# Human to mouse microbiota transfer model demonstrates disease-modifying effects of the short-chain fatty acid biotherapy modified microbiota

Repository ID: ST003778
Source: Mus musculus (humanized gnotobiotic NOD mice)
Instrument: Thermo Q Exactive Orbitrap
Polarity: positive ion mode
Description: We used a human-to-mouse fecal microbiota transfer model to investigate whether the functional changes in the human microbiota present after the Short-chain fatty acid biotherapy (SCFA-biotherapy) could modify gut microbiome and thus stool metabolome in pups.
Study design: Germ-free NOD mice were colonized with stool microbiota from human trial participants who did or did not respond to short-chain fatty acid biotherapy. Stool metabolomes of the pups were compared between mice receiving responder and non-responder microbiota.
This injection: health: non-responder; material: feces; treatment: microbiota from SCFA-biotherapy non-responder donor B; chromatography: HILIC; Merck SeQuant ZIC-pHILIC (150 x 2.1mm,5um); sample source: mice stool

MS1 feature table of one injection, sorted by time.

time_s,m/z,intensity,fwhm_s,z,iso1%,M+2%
916,275.136,2.8e6,20,-,-,-
916,311.160,1.8e6,22,-,-,-
917,323.133,2.8e6,15,-,-,-
917,118.066,1.7e6,8,-,-,-
917,381.187,1.6e6,36,-,-,-
917,313.139,1.2e6,12,-,-,-
918,118.052,3.0e6,13,-,-,-
918,174.088,2.1e6,20,-,-,-
918,266.153,2.0e6,7,-,-,-
918,377.187,1.3e6,16,-,-,-
918,330.176,1.1e6,20,-,-,-
919,339.107,2.6e6,13,-,-,-
919,266.101,1.9e6,9,-,-,-
919,331.125,1.9e6,16,-,-,-
919,386.204,1.4e6,10,-,-,-
919,358.135,1.2e6,27,-,-,-
920,101.079,4.2e6,15,-,-,-
920,266.087,2.8e6,20,-,-,-
920,116.071,1.9e6,35,-,-,-
920,796.589,1.3e6,17,-,-,-
920,118.122,3.4e6,5,-,-,-
920,336.048,1.7e6,15,-,-,-
920,249.117,1.5e6,21,-,-,-
921,420.172,1.4e6,20,-,-,-
921,230.103,1.1e6,16,-,-,-
922,119.084,5.7e6,15,-,-,-
922,130.159,3.1e6,33,-,-,-
922,570.423,2.1e6,15,-,-,-
922,572.311,2.0e6,24,-,-,-
922,374.144,1.7e6,20,-,-,-
922,279.135,1.3e6,16,-,-,-
923,495.288,3.3e6,49,-,-,-
923,232.045,2.4e6,13,-,-,-
923,344.255,2.0e6,15,-,-,-
923,139.068,1.3e6,15,-,-,-
924,101.048,1.5e6,9,-,-,-
924,295.114,1.2e6,15,-,-,-
925,86.060,5.5e6,9,-,-,-
925,446.189,1.4e6,14,-,-,-
925,399.177,1.4e6,38,-,-,-
925,223.093,1.2e6,16,-,-,-
926,331.150,4.0e6,25,-,-,-
926,118.120,3.1e6,11,-,-,-
926,460.203,1.5e6,21,-,-,-
926,233.125,1.2e6,13,-,-,-
927,289.151,2.8e6,15,-,-,-
927,245.186,2.0e6,17,-,-,-
927,329.193,1.9e6,20,-,-,-
927,118.055,1.5e6,7,-,-,-
927,133.061,1.2e6,19,-,-,-
928,118.079,6.0e6,6,-,-,-
928,346.135,4.1e6,14,-,-,-
928,276.167,2.8e6,16,-,-,-
928,266.093,2.8e6,22,-,-,-
928,274.092,1.2e6,24,-,-,-
928,471.374,1.1e6,9,-,-,-
929,345.165,3.6e6,13,-,-,-
929,373.160,3.5e6,21,-,-,-
929,319.125,2.7e6,11,-,-,-
929,310.176,2.2e6,24,-,-,-
929,415.146,1.7e6,11,-,-,-
929,104.083,1.4e6,6,-,-,-
929,247.144,1.4e6,43,-,-,-
929,126.022,5.8e6,16,-,-,-
929,458.225,1.2e6,13,-,-,-
930,216.064,4.4e6,14,-,-,-
930,148.097,2.7e6,16,-,-,-
930,333.178,1.3e6,39,-,-,-
930,227.114,1.1e6,12,-,-,-
931,262.104,5.8e6,17,1,11,-
931,361.154,1.3e6,10,-,-,-
932,403.135,4.0e6,16,1,22,-
932,203.114,3.3e6,15,-,-,-
932,332.157,2.6e6,16,-,-,-
932,111.044,2.0e6,21,-,-,-
932,234.098,1.6e6,16,-,-,-
932,436.185,1.6e6,22,-,-,-
932,254.070,1.5e6,11,-,-,-
932,572.814,1.3e6,20,-,-,-
932,258.109,1.2e6,25,-,-,-
933,321.129,4.1e6,14,-,-,-
933,280.139,3.6e6,17,-,-,-
933,352.160,3.3e6,28,-,-,-
933,212.122,2.8e6,15,-,-,-
933,110.060,2.5e6,20,-,-,-
933,469.204,1.8e6,24,-,-,-
933,291.119,1.6e6,23,-,-,-
933,314.110,1.6e6,15,-,-,-
933,502.215,1.5e6,21,-,-,-
933,302.135,1.2e6,17,-,-,-
934,175.108,1.7e6,15,-,-,-
934,304.104,1.1e6,15,-,-,-
935,129.055,4.6e6,24,-,-,-
935,435.193,4.1e6,26,-,-,-
935,118.072,2.3e6,3,-,-,-
935,362.144,1.5e6,15,-,-,-
936,219.027,2.2e6,14,-,-,-
936,191.067,1.8e6,14,-,-,-
936,248.161,1.5e6,18,-,-,-
936,185.077,1.4e6,41,-,-,-
937,220.082,2.2e6,21,-,-,-
937,285.145,1.9e6,11,-,-,-
937,365.106,1.6e6,40,-,-,-
937,184.028,1.5e6,13,-,-,-
937,281.122,1.4e6,15,-,-,-
938,319.149,3.4e6,15,-,-,-
938,418.231,1.4e6,10,-,-,-
939,238.093,4.4e6,21,-,-,-
940,275.160,4.8e6,17,-,-,-
940,277.123,3.5e6,25,-,-,-
940,375.117,1.4e6,21,-,-,-
940,406.219,1.4e6,30,-,-,-
940,288.120,1.3e6,13,-,-,-
940,202.048,1.3e6,17,-,-,-
940,197.056,4.9e6,16,1,10,-
940,316.187,1.9e6,16,-,-,-
940,287.136,1.7e6,26,-,-,-
940,310.150,1.5e6,20,-,-,-
940,186.075,1.2e6,18,-,-,-
941,297.096,5.4e6,15,-,-,-
941,195.029,3.1e6,16,-,-,-
941,340.188,1.5e6,28,-,-,-
941,327.155,1.5e6,23,-,-,-
941,421.194,1.4e6,16,-,-,-
942,264.619,5.1e6,17,2,34,-
942,445.194,3.5e6,37,-,-,-
942,382.172,3.0e6,21,-,-,-
942,231.098,2.1e6,13,-,-,-
942,246.109,1.7e6,15,-,-,-
942,343.187,1.2e6,13,-,-,-
942,434.221,1.2e6,10,-,-,-
943,150.076,1.3e6,16,-,-,-
944,360.176,4.1e6,16,-,-,-
944,326.145,1.4e6,40,-,-,-
944,528.231,1.2e6,18,-,-,-
945,269.186,2.8e6,66,-,-,-
945,278.088,2.0e6,16,-,-,-
946,134.081,5.4e6,14,-,-,-
946,342.167,3.6e6,18,1,19,-
946,290.088,1.8e6,21,-,-,-
946,206.103,1.5e6,17,-,-,-
946,408.166,1.3e6,18,-,-,-
946,406.146,1.3e6,16,-,-,-
947,324.129,2.6e6,19,-,-,-
947,235.138,1.5e6,24,-,-,-
948,398.133,4.2e6,15,-,-,-
948,254.124,1.3e6,17,-,-,-
948,389.118,1.3e6,16,-,-,-
948,279.048,1.1e6,14,-,-,-
948,216.124,1.1e6,25,-,-,-
949,264.171,1.2e6,39,-,-,-
950,222.614,2.4e6,15,-,-,-
950,367.114,2.1e6,13,-,-,-
951,305.147,5.7e6,17,1,15,-
951,444.222,2.2e6,14,-,-,-
951,311.161,4.9e6,17,-,-,-
951,198.086,1.8e6,15,-,-,-
951,244.166,1.7e6,40,-,-,-
951,272.173,1.5e6,33,-,-,-
952,298.104,4.9e6,26,1,16,-
952,113.071,1.4e6,13,-,-,-
953,399.145,3.1e6,20,-,-,-
953,258.145,1.1e6,14,-,-,-
954,339.155,1.6e6,12,1,32,-
955,261.120,1.2e6,17,-,-,-
955,225.124,1.1e6,17,-,-,-
956,127.069,2.0e6,14,-,-,-
956,392.131,1.3e6,18,-,-,-
957,273.120,2.6e6,14,-,-,-
957,275.172,1.6e6,16,-,-,-
957,223.093,1.6e6,18,-,-,-
957,232.082,1.2e6,18,-,-,-
958,370.173,2.8e6,17,-,-,-
958,144.102,1.7e6,30,-,-,-
958,452.176,1.7e6,18,-,-,-
958,434.216,1.5e6,16,-,-,-
958,376.147,1.3e6,25,-,-,-
959,428.177,1.9e6,32,-,-,-
959,380.203,1.4e6,24,-,-,-
959,260.119,1.3e6,30,-,-,-
959,324.149,1.3e6,31,-,-,-
960,261.049,3.1e6,16,-,-,-
960,366.130,1.5e6,13,-,-,-
961,332.157,3.4e6,15,-,-,-
961,287.124,2.2e6,15,-,-,-
962,390.199,1.6e6,27,-,-,-
963,381.080,5.9e6,38,-,-,-
963,286.152,5.8e6,15,1,12,-
963,472.208,3.6e6,38,1,37,-
963,294.131,1.6e6,25,-,-,-
963,261.156,1.4e6,17,-,-,-
963,339.107,1.3e6,19,-,-,-
963,257.150,2.8e6,21,-,-,-
963,263.176,1.8e6,41,-,-,-
963,270.145,1.4e6,25,-,-,-
963,260.135,1.3e6,14,-,-,-
963,132.066,1.1e6,24,-,-,-
964,427.245,5.0e6,19,1,28,-
964,486.183,1.9e6,28,1,26,-
964,307.096,1.1e6,14,-,-,-
